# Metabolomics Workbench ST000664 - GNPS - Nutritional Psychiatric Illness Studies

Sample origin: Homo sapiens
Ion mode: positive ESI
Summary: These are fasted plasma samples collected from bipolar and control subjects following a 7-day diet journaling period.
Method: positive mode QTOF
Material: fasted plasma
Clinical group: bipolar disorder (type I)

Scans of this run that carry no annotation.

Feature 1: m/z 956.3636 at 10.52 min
ms2 <- data.frame(mass = c(59.0628, 100.1134, 575.5067, 576.5097, 577.5089, 577.5206, 578.5087, 602.5433, 635.5740, 651.5220, 651.5448, 673.5203, 674.5187, 699.5097, 762.5918, 956.3552),
  rel_int = c(61, 32, 16, 9, 12, 12, 7, 12, 5, 8, 11, 5, 23, 7, 9, 999))

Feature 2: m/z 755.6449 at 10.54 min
ms2 <- data.frame(mass = c(59.0628, 133.0997, 135.1198, 147.1172, 203.1769, 217.1960, 221.2258, 233.2245, 243.2125, 259.2493, 369.3536, 738.6204, 755.6457),
  rel_int = c(276, 29, 16, 25, 30, 10, 16, 22, 17, 80, 306, 29, 999))

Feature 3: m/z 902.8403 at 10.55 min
ms2 <- data.frame(mass = c(576.5054, 577.5151, 578.5228, 579.5253, 599.5014, 600.5068, 601.5161, 602.5225, 603.5265, 604.5378, 605.5414, 606.5544, 607.5547, 627.5343, 628.5389, 629.5421, 867.7675, 885.7808, 899.9037),
  rel_int = c(35, 90, 152, 146, 39, 150, 435, 873, 999, 599, 640, 43, 51, 36, 128, 177, 69, 459, 39))

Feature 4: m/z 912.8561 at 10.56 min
ms2 <- data.frame(mass = c(264.2693, 287.2378, 565.5194, 591.5344, 599.5034, 608.8583, 609.8669, 610.8729, 611.5062, 611.8799, 612.8899, 613.5184, 614.6199, 615.5349, 625.5186, 627.5362, 630.6169, 632.6318, 639.5283, 830.7306, 894.8622, 895.7767),
  rel_int = c(162, 86, 108, 938, 85, 161, 180, 150, 101, 113, 84, 265, 162, 82, 248, 97, 164, 383, 78, 109, 999, 279))

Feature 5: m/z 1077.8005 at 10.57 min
ms2 <- data.frame(mass = c(116.9682, 195.0362, 883.7604, 1077.8014),
  rel_int = c(38, 954, 109, 999))

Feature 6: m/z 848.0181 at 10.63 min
ms2 <- data.frame(mass = c(184.0714, 263.2355, 523.4809, 547.4782, 548.4758, 549.4904, 550.4879, 550.5167, 551.5034, 573.4907, 574.4773, 574.4951, 574.5939, 575.5007, 576.5043, 576.5303, 577.5148, 578.5289, 602.5220, 603.5205, 603.5576, 789.6442),
  rel_int = c(78, 94, 159, 249, 285, 841, 510, 114, 801, 313, 233, 205, 161, 999, 139, 106, 420, 167, 199, 119, 68, 98))

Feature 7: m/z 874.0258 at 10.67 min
ms2 <- data.frame(mass = c(252.2655, 263.2357, 572.5791, 573.4833, 574.4913, 574.5893, 575.5005, 576.5062, 577.5192, 578.5199, 599.5013, 600.5063, 600.6080, 601.5182, 602.5215, 604.5383, 815.7045, 838.7339, 856.7528, 856.7872, 856.8122, 856.8520),
  rel_int = c(45, 58, 40, 177, 432, 397, 662, 999, 301, 178, 402, 770, 51, 249, 224, 41, 68, 112, 545, 44, 43, 125))

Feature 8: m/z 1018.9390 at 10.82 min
ms2 <- data.frame(mass = c(135.1173, 243.2064, 287.2717, 369.3510, 370.3554, 577.5132, 591.5376, 603.5368, 617.5421, 650.5966, 738.7015, 884.7512, 884.7731, 933.8038, 936.7858, 958.7159, 958.7612, 959.7518, 1001.8092, 1018.9356),
  rel_int = c(9, 12, 8, 264, 168, 10, 32, 10, 10, 12, 20, 13, 20, 31, 17, 14, 28, 115, 10, 999))

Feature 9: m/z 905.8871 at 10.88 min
ms2 <- data.frame(mass = c(265.2531, 576.5064, 577.5188, 578.5226, 603.5334, 604.5368, 605.5485, 606.5514, 607.5680, 608.5679, 631.5649, 632.5693, 888.8097, 902.9218),
  rel_int = c(40, 38, 132, 228, 597, 826, 764, 999, 86, 165, 135, 294, 122, 53))

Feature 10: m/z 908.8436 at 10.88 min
ms2 <- data.frame(mass = c(577.5182, 578.5209, 579.5225, 580.5275, 603.5361, 604.5393, 605.5436, 606.5477, 607.5526, 608.5597, 609.5616, 610.5660, 611.5736, 631.5681, 632.5669, 633.5722, 634.5753, 635.5846, 891.8073, 905.8287, 908.8410),
  rel_int = c(14, 30, 24, 16, 41, 71, 121, 197, 180, 183, 108, 7, 7, 7, 23, 8, 30, 21, 10, 10, 999))

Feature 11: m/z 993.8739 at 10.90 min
ms2 <- data.frame(mass = c(327.2281, 605.5443, 643.5048, 645.5318, 799.7031, 908.7306, 908.7902, 910.7906, 911.7917, 933.7725, 935.7979, 949.7708, 975.9224, 993.8699),
  rel_int = c(50, 39, 36, 33, 54, 40, 79, 113, 999, 39, 234, 150, 33, 624))

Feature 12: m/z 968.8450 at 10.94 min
ms2 <- data.frame(mass = c(259.2429, 599.5057, 601.5341, 647.5015, 647.5668, 647.5924, 655.5717, 667.5690, 669.6163, 670.6246, 671.5988, 673.6140, 687.6274, 774.6003, 883.7687, 908.5909, 910.7874, 910.8278, 950.9296, 951.8171, 951.8542, 968.8579),
  rel_int = c(20, 48, 30, 13, 31, 72, 13, 32, 32, 13, 148, 44, 26, 27, 111, 15, 44, 22, 15, 20, 141, 999))

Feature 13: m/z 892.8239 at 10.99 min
ms2 <- data.frame(mass = c(565.5167, 577.5208, 579.5339, 591.5347, 592.5377, 593.5494, 605.5497, 607.5654, 619.5654, 621.5799, 633.5816, 827.6598, 857.7036, 892.8310),
  rel_int = c(11, 51, 35, 243, 8, 229, 210, 12, 99, 10, 8, 8, 15, 999))

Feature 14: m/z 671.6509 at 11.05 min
ms2 <- data.frame(mass = c(369.3509, 370.3545, 371.3592, 372.3618, 671.6411),
  rel_int = c(241, 820, 999, 452, 459))

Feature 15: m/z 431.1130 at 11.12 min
ms2 <- data.frame(mass = c(116.9680, 195.0362, 237.0830, 431.1123),
  rel_int = c(142, 666, 999, 96))

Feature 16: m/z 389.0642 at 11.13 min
ms2 <- data.frame(mass = c(116.9687, 134.9788, 195.0363, 371.0558, 389.0623),
  rel_int = c(287, 45, 999, 204, 58))

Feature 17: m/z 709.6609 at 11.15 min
ms2 <- data.frame(mass = c(59.0634, 195.0393, 579.5402, 709.6620),
  rel_int = c(411, 60, 22, 999))

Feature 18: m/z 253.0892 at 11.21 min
ms2 <- data.frame(mass = c(59.0632, 116.9685, 134.9793, 195.0365, 253.0919),
  rel_int = c(425, 703, 52, 999, 91))

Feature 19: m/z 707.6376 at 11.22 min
ms2 <- data.frame(mass = c(59.0624, 184.0806, 647.5500, 648.5865, 707.6371),
  rel_int = c(279, 62, 88, 58, 999))

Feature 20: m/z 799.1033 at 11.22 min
ms2 <- data.frame(mass = c(217.0171, 411.0458, 587.0654, 605.0743, 799.1043),
  rel_int = c(459, 999, 50, 259, 132))

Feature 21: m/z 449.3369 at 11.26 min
ms2 <- data.frame(mass = c(59.0636, 195.0356, 197.0388, 254.0943, 285.0762, 285.9955, 361.0280, 449.3383),
  rel_int = c(999, 154, 31, 54, 38, 57, 64, 771))

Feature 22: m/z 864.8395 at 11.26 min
ms2 <- data.frame(mass = c(563.5356, 565.5507, 577.5173, 579.5309, 591.5692, 593.5701, 593.5967, 605.5475, 619.6074, 806.5756, 847.8100, 864.8294),
  rel_int = c(235, 819, 155, 52, 999, 37, 42, 48, 41, 62, 184, 797))

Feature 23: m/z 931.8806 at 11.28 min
ms2 <- data.frame(mass = c(59.0629, 577.4977, 579.5291, 603.5441, 604.5377, 607.5640, 631.5644, 632.5643, 632.5757, 632.6688, 635.5972, 908.9144, 914.9174, 931.8707),
  rel_int = c(60, 14, 17, 18, 24, 429, 18, 33, 37, 15, 33, 13, 17, 999))

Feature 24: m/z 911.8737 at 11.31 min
ms2 <- data.frame(mass = c(607.5634, 608.5674, 609.5681, 610.5737, 911.8641),
  rel_int = c(50, 196, 385, 322, 999))

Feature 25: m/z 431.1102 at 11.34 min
ms2 <- data.frame(mass = c(116.9679, 195.0361, 237.0828, 431.1101),
  rel_int = c(171, 713, 999, 97))

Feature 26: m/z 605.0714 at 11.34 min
ms2 <- data.frame(mass = c(217.0170, 411.0469, 440.9799, 544.9932),
  rel_int = c(979, 999, 68, 34))

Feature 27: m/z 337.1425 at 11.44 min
ms2 <- data.frame(mass = c(59.0625, 143.1159, 186.9946, 195.0362, 201.0469, 216.9662, 217.0202, 238.0905, 254.9820, 276.9523, 277.0234, 278.0340, 279.0928, 301.1746, 337.1466),
  rel_int = c(387, 32, 38, 58, 174, 46, 32, 37, 71, 33, 46, 38, 999, 31, 325))

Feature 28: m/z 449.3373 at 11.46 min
ms2 <- data.frame(mass = c(59.0628, 116.9674, 195.0352, 196.0401, 197.0403, 237.0825, 239.0013, 255.0954, 272.9775, 278.9884, 320.9379, 373.0529, 388.9388, 449.3385),
  rel_int = c(834, 25, 145, 40, 40, 26, 54, 37, 33, 26, 25, 41, 43, 999))

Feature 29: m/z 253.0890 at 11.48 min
ms2 <- data.frame(mass = c(59.0628, 116.9683, 134.9786, 195.0363, 253.0896),
  rel_int = c(444, 700, 62, 999, 116))

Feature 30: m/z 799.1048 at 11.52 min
ms2 <- data.frame(mass = c(217.0180, 411.0463, 587.0638, 605.0748, 799.1019),
  rel_int = c(546, 999, 36, 296, 166))
